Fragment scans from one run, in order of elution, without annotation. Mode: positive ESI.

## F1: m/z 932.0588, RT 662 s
strong (>30%): 932.0594
weak (<5%): 117.0801 447.2518 505.2880 563.3240 621.3611 679.3975 737.4350 795.4701 853.5074

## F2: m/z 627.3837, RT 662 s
strong (>30%): 380.2110 389.2150 409.2287 438.2473 447.2509 467.2655 496.2839 505.2886 563.3251 621.3610

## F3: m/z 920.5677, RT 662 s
strong (>30%): 117.0803 175.1165 389.2152 447.2513 505.2878 563.3243 621.3611 679.3972 737.4339 795.4706

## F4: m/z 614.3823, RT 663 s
strong (>30%): 108.0760 117.0801 137.0941 157.1076 175.1168 233.1532 389.2151 447.2520 505.2886 563.3248

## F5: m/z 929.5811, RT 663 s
strong (>30%): 117.0803 447.2512 505.2883 563.3242 621.3607 679.3972 737.4334 795.4699 853.5060 929.5806

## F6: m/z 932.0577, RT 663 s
strong (>30%): 932.0579
weak (<5%): 117.0800 447.2505 505.2865 563.3228 621.3600 679.3962 737.4325 795.4691 853.5068

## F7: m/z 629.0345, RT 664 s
strong (>30%): 629.0344
weak (<5%): 380.2104 389.2148 409.2295 438.2461 447.2512 467.2661 505.2872 563.3234 621.3603

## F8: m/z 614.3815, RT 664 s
strong (>30%): 108.0760 117.0798 137.0935 157.1071 166.1117 175.1166 389.2140 447.2513 505.2875 563.3237

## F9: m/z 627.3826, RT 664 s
strong (>30%): 117.0804 380.2109 389.2146 409.2288 438.2453 447.2513 467.2641 505.2871 563.3251 621.3607

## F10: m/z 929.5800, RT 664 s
strong (>30%): 117.0800 186.1062 447.2510 505.2870 563.3229 621.3601 679.3968 737.4325 795.4691 853.5059

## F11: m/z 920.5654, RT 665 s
strong (>30%): 117.0801 175.1164 389.2150 447.2510 505.2875 563.3240 621.3603 679.3969 737.4330 795.4688

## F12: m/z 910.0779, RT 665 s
strong (>30%): 108.0760 115.0649 117.0803 137.0940 157.1075 175.1162 233.1527
medium (5-30%): 87.0367 99.0716 166.1123

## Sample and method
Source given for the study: food fermentation metagenome
Acquired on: maXis
Preparation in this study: Standard ethanol extraction; C18 reversed-phase UHPLC, Bruker maXis Impact QTOF, positive polarity LC-MS/MS.
Extract: ethanol
Food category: Yeast
Material: Belgian Abbey Yeast
Method: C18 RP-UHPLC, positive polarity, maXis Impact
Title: GFOP - Food - Plate18 fermentedLQ
Tags: Global FoodOmics, GFOP, food, fermented, liquid, beverage
MassIVE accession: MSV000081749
